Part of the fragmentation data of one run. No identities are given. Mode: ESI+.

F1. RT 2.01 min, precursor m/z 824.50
- 135.0038 ... 37
- 203.0537 ... 33
- 304.9800 ... 50
- 359.0322 ... 100
- 416.9921 ... 33
- 432.6987 ... 25
- 484.7556 ... 25
- 608.5715 ... 28
- 694.4913 ... 26
- 814.3787 ... 32
- 814.9047 ... 26
- 816.3896 ... 25
- 816.9135 ... 29
- 822.8011 ... 32

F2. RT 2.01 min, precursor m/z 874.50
- 135.0029 ... 65
- 203.0542 ... 59
- 359.0300 ... 91
- 770.6385 ... 57
- 780.4609 ... 99
- 782.4554 ... 74
- 794.4273 ... 55
- 796.4261 ... 63
- 798.4273 ... 100
- 800.3992 ... 63
- 852.4841 ... 63
- 856.4813 ... 56
- 865.5309 ... 53
- 868.4396 ... 53

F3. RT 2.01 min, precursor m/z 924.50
- 359.0281 ... 83
- 784.4203 ... 49
- 794.4273 ... 47
- 796.4199 ... 49
- 798.4161 ... 100
- 814.4024 ... 62
- 901.7029 ... 54
- 904.5363 ... 94
- 906.5330 ... 60
- 908.5294 ... 49
- 912.6404 ... 49
- 917.5942 ... 65
- 918.4630 ... 54
- 920.4961 ... 51

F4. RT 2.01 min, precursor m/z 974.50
- 780.4536 ... 51
- 782.4381 ... 100
- 784.4285 ... 56
- 786.4467 ... 69
- 794.4233 ... 49
- 798.4163 ... 87
- 800.4110 ... 63
- 802.4100 ... 68
- 956.6117 ... 51
- 958.3309 ... 47
- 962.3159 ... 52
- 962.5663 ... 49
- 967.6819 ... 56
- 972.5276 ... 48

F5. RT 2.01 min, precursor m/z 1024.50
- 778.4509 ... 49
- 780.4465 ... 91
- 782.4355 ... 93
- 784.4409 ... 64
- 796.4268 ... 67
- 798.4264 ... 100
- 800.4262 ... 71
- 848.4962 ... 46
- 1002.3087 ... 58
- 1012.6569 ... 48
- 1012.9470 ... 52
- 1018.2704 ... 77
- 1020.2744 ... 62
- 1020.8240 ... 47

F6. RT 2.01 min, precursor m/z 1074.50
- 782.4406 ... 65
- 784.4315 ... 52
- 796.4367 ... 100
- 798.4171 ... 62
- 800.3989 ... 49
- 832.3818 ... 40
- 838.5161 ... 43
- 940.6184 ... 41
- 1050.7201 ... 47
- 1052.2273 ... 50
- 1059.5315 ... 82
- 1066.4187 ... 89
- 1068.2719 ... 46
- 1071.7759 ... 43

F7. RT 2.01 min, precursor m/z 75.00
- 53.0025 ... 5
- 55.0547 ... 15
- 56.0495 ... 10
- 57.0578 ... 9
- 58.0655 ... 9
- 58.8759 ... 3
- 59.0596 ... 79
- 59.8594 ... 4
- 60.0448 ... 100
- 61.0406 ... 24
- 65.0397 ... 4
- 69.0446 ... 10
- 70.0649 ... 6
- 72.0812 ... 12

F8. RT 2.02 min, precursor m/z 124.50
- 55.0551 ... 57
- 56.0508 ... 26
- 57.0575 ... 18
- 58.0656 ... 76
- 59.0726 ... 21
- 60.0447 ... 26
- 65.0388 ... 12
- 70.0659 ... 37
- 72.0810 ... 100
- 80.9478 ... 9
- 84.0813 ... 36
- 114.0667 ... 12
- 116.0708 ... 10
- 118.0860 ... 64

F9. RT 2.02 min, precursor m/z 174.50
- 70.0648 ... 78
- 80.9477 ... 28
- 84.0806 ... 24
- 85.0282 ... 21
- 100.0764 ... 25
- 103.0388 ... 20
- 116.0703 ... 20
- 118.0858 ... 30
- 130.0863 ... 19
- 135.0028 ... 54
- 143.1161 ... 19
- 157.0969 ... 70
- 158.0976 ... 18
- 162.1128 ... 100

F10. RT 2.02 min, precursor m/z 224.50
- 80.9459 ... 8
- 85.0269 ... 7
- 135.0012 ... 100
- 144.1006 ... 14
- 149.0217 ... 11
- 157.0963 ... 12
- 162.0487 ... 13
- 203.0511 ... 78
- 203.1430 ... 6
- 204.0555 ... 10
- 204.1226 ... 12
- 205.1579 ... 27
- 219.1746 ... 11
- 220.1786 ... 8

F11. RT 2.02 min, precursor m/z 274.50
- 80.9480 ... 34
- 82.9456 ... 10
- 104.1075 ... 11
- 135.0037 ... 94
- 149.0238 ... 100
- 150.0277 ... 13
- 150.9779 ... 20
- 162.0507 ... 41
- 164.9215 ... 11
- 203.0541 ... 25
- 205.0859 ... 9
- 221.0212 ... 12
- 258.1134 ... 16
- 262.1302 ... 12

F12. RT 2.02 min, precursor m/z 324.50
- 80.9477 ... 7
- 135.0027 ... 100
- 136.0076 ... 3
- 150.9771 ... 11
- 162.0502 ... 21
- 164.9211 ... 7
- 191.0399 ... 5
- 194.0241 ... 8
- 203.0530 ... 22
- 247.0174 ... 4
- 280.0919 ... 4
- 301.1414 ... 6
- 302.1213 ... 4
- 315.0032 ... 4

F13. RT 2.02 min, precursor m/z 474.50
- 135.0010 ... 100
- 150.9753 ... 16
- 162.0482 ... 24
- 247.0144 ... 16
- 256.8187 ... 16
- 304.9723 ... 36
- 315.0005 ... 15
- 341.0174 ... 30
- 342.0218 ... 16
- 359.0300 ... 75
- 362.9301 ... 23
- 369.1195 ... 22
- 429.0862 ... 17
- 445.1216 ... 27

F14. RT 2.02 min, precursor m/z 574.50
- 135.0027 ... 86
- 150.9755 ... 27
- 162.0507 ... 18
- 203.0538 ... 15
- 247.0179 ... 20
- 256.8208 ... 14
- 304.9763 ... 49
- 306.9737 ... 15
- 315.0026 ... 20
- 320.9473 ... 14
- 359.0320 ... 100
- 362.9359 ... 18
- 364.9305 ... 16
- 386.0776 ... 15

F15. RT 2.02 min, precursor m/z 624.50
- 135.0040 ... 56
- 150.9781 ... 25
- 162.0513 ... 16
- 304.9758 ... 47
- 320.9484 ... 17
- 355.0705 ... 41
- 356.0756 ... 18
- 359.0305 ... 100
- 362.9395 ... 16
- 386.0772 ... 17
- 532.9100 ... 15
- 610.1829 ... 53
- 611.1870 ... 25
- 612.1838 ... 31

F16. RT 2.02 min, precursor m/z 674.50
- 135.0023 ... 96
- 150.9764 ... 58
- 162.0497 ... 29
- 247.0160 ... 28
- 304.9746 ... 78
- 306.9710 ... 30
- 310.8789 ... 24
- 320.9482 ... 32
- 359.0287 ... 100
- 362.9344 ... 32
- 375.0027 ... 26
- 416.9859 ... 25
- 650.8290 ... 25
- 652.8134 ... 28

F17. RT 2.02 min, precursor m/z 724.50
- 135.0027 ... 41
- 150.9778 ... 19
- 203.0529 ... 30
- 304.9743 ... 52
- 320.9496 ... 19
- 359.0318 ... 100
- 362.9352 ... 20
- 386.0822 ... 22
- 416.9898 ... 21
- 534.9114 ... 18
- 702.8652 ... 18
- 704.8828 ... 24
- 708.7762 ... 25
- 716.6715 ... 17

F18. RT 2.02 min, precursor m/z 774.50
- 203.0520 ... 46
- 304.9735 ... 45
- 359.0299 ... 100
- 430.6971 ... 40
- 432.6951 ... 46
- 546.6144 ... 49
- 548.6092 ... 80
- 564.5878 ... 40
- 604.5728 ... 41
- 606.5671 ... 47
- 608.5648 ... 41
- 620.5546 ... 39
- 626.5371 ... 38
- 662.5373 ... 38

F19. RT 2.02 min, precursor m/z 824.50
- 135.0053 ... 46
- 203.0524 ... 58
- 359.0327 ... 100
- 690.5829 ... 46
- 714.9123 ... 45
- 724.4797 ... 57
- 780.4495 ... 58
- 782.4504 ... 58
- 802.4206 ... 67
- 814.3940 ... 71
- 816.4033 ... 63
- 816.9141 ... 48
- 818.8884 ... 46
- 820.8149 ... 42

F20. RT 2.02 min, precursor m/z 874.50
- 135.0046 ... 42
- 203.0542 ... 45
- 359.0351 ... 100
- 722.4869 ... 46
- 738.4554 ... 67
- 740.4631 ... 47
- 780.4457 ... 45
- 782.4512 ... 84
- 784.4420 ... 63
- 796.4170 ... 67
- 800.3950 ... 61
- 852.4910 ... 47
- 859.5392 ... 42
- 866.4604 ... 48

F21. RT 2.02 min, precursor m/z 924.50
- 203.0522 ... 62
- 219.0270 ... 69
- 359.0314 ... 100
- 680.5068 ... 58
- 706.9109 ... 59
- 784.4568 ... 94
- 796.4232 ... 95
- 798.4335 ... 73
- 830.6611 ... 59
- 903.9200 ... 67
- 904.5312 ... 78
- 906.5289 ... 88
- 910.5812 ... 62
- 912.4810 ... 72

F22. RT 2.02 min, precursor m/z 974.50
- 780.4277 ... 56
- 782.4503 ... 100
- 784.4503 ... 98
- 796.4391 ... 98
- 798.4117 ... 94
- 800.4121 ... 73
- 802.4210 ... 96
- 804.4101 ... 61
- 954.3094 ... 64
- 959.6166 ... 54
- 960.5695 ... 50
- 962.5710 ... 64
- 963.5942 ... 68
- 972.3046 ... 61

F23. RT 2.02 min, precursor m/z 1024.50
- 778.4462 ... 61
- 780.4400 ... 79
- 782.4466 ... 96
- 784.4482 ... 81
- 796.4073 ... 100
- 798.4088 ... 95
- 800.4146 ... 54
- 836.5968 ... 55
- 890.5614 ... 38
- 1010.6740 ... 43
- 1012.6818 ... 42
- 1014.6433 ... 42
- 1016.2305 ... 40
- 1018.2978 ... 53

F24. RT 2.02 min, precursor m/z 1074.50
- 778.4778 ... 81
- 782.4552 ... 84
- 836.5128 ... 52
- 863.5409 ... 64
- 908.5095 ... 54
- 954.3085 ... 72
- 1030.2617 ... 52
- 1054.3285 ... 100
- 1056.2887 ... 59
- 1057.3517 ... 70
- 1060.2028 ... 59
- 1062.7267 ... 53
- 1067.4944 ... 53
- 1070.4106 ... 71

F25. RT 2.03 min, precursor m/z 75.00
- 53.0003 ... 5
- 53.0370 ... 3
- 55.0522 ... 9
- 56.0482 ... 6
- 57.0322 ... 2
- 57.0561 ... 7
- 58.0641 ... 8
- 59.0576 ... 61
- 59.8597 ... 3
- 60.0428 ... 100
- 61.0391 ... 18
- 69.0436 ... 3
- 70.0633 ... 2
- 72.0796 ... 9

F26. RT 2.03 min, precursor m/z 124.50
- 55.0549 ... 58
- 56.0504 ... 35
- 57.0574 ... 15
- 58.0658 ... 93
- 59.0723 ... 26
- 60.0451 ... 32
- 70.0658 ... 50
- 72.0815 ... 99
- 80.9478 ... 17
- 84.0450 ... 31
- 84.0811 ... 34
- 104.1072 ... 16
- 114.0657 ... 20
- 118.0867 ... 100

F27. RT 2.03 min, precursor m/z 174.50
- 70.0646 ... 72
- 80.9465 ... 29
- 84.0790 ... 24
- 100.0744 ... 20
- 116.0688 ... 18
- 118.0839 ... 22
- 130.0864 ... 25
- 135.0019 ... 73
- 143.1165 ... 22
- 149.0233 ... 19
- 157.0962 ... 89
- 158.0973 ... 25
- 160.0966 ... 18
- 162.1114 ... 100

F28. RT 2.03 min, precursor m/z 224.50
- 80.9486 ... 6
- 129.0690 ... 5
- 135.0031 ... 100
- 144.1019 ... 10
- 149.0233 ... 13
- 157.0974 ... 7
- 162.0529 ... 5
- 180.8982 ... 5
- 203.0527 ... 72
- 204.0545 ... 8
- 204.1248 ... 7
- 205.1586 ... 18
- 219.1747 ... 6
- 220.1795 ... 7

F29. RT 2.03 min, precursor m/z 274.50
- 80.9482 ... 26
- 82.9452 ... 7
- 104.1077 ... 12
- 135.0040 ... 69
- 149.0248 ... 100
- 150.0278 ... 9
- 150.9776 ... 15
- 162.0518 ... 28
- 203.0533 ... 16
- 205.0869 ... 7
- 221.0188 ... 12
- 258.1134 ... 9
- 262.1309 ... 14
- 267.0597 ... 8

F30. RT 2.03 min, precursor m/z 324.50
- 80.9480 ... 7
- 96.9217 ... 3
- 135.0042 ... 100
- 136.0065 ... 4
- 150.9776 ... 11
- 154.9713 ... 3
- 162.0515 ... 15
- 164.9216 ... 5
- 191.0437 ... 5
- 194.0251 ... 7
- 203.0549 ... 19
- 301.1437 ... 4
- 302.1292 ... 4
- 304.9735 ... 3

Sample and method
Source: Homo sapiens
Acquired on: TripleTOF 5600+
Study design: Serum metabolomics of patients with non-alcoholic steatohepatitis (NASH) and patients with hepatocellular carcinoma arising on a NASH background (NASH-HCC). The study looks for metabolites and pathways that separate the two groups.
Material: serum
Method: SWATH positive mode
Clinical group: NASH without carcinoma
Title: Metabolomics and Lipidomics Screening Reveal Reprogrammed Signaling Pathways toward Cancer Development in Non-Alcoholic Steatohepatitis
